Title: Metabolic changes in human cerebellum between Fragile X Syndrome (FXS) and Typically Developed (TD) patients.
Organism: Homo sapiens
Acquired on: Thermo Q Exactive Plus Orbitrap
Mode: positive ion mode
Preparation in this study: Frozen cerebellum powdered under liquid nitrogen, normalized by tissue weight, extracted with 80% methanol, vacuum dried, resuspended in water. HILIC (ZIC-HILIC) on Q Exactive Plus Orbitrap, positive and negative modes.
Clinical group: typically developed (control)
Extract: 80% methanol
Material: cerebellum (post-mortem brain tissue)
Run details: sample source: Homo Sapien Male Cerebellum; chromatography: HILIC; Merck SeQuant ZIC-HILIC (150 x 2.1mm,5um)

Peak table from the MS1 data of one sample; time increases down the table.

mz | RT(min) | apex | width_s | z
334.222 | 2.15 | 7.3e4 | 13 | -
101.060 | 2.15 | 7.0e4 | 20 | -
193.122 | 2.15 | 4.6e4 | 25 | -
400.305 | 2.15 | 4.4e4 | 31 | -
197.154 | 2.15 | 4.2e4 | 15 | -
184.170 | 2.15 | 3.9e4 | 19 | -
258.206 | 2.15 | 3.8e4 | 15 | -
394.243 | 2.15 | 3.8e4 | 7 | -
209.154 | 2.15 | 3.7e4 | 25 | -
239.128 | 2.15 | 3.5e4 | 15 | -
262.165 | 2.15 | 3.3e4 | 10 | -
107.086 | 2.15 | 3.3e4 | 18 | -
165.091 | 2.15 | 3.2e4 | 10 | -
242.175 | 2.15 | 3.0e4 | 64 | -
251.185 | 2.18 | 3.2e5 | 7 | -
204.105 | 2.18 | 1.5e5 | 7 | -
426.270 | 2.18 | 1.4e5 | 9 | -
524.371 | 2.18 | 1.4e5 | 12 | 1
113.060 | 2.18 | 7.0e4 | 23 | -
522.356 | 2.18 | 6.7e4 | 10 | -
169.086 | 2.18 | 6.5e4 | 10 | -
380.228 | 2.18 | 6.4e4 | 10 | -
111.081 | 2.18 | 5.7e4 | 15 | -
382.243 | 2.18 | 5.7e4 | 10 | -
386.274 | 2.18 | 5.3e4 | 9 | -
149.060 | 2.18 | 4.8e4 | 20 | -
137.096 | 2.18 | 4.8e4 | 18 | -
139.075 | 2.18 | 4.7e4 | 16 | -
139.112 | 2.18 | 4.4e4 | 28 | -
185.201 | 2.18 | 4.3e4 | 38 | -
454.293 | 2.18 | 4.2e4 | 10 | -
144.927 | 2.18 | 3.5e4 | 20 | -
197.117 | 2.18 | 3.3e4 | 12 | -
151.112 | 2.18 | 3.2e4 | 12 | -
430.280 | 2.18 | 3.0e4 | 15 | -
223.169 | 2.18 | 2.7e4 | 13 | -
123.081 | 2.20 | 3.0e5 | 7 | -
306.191 | 2.20 | 2.3e5 | 7 | -
294.191 | 2.20 | 2.0e5 | 7 | -
368.228 | 2.20 | 1.6e5 | 9 | -
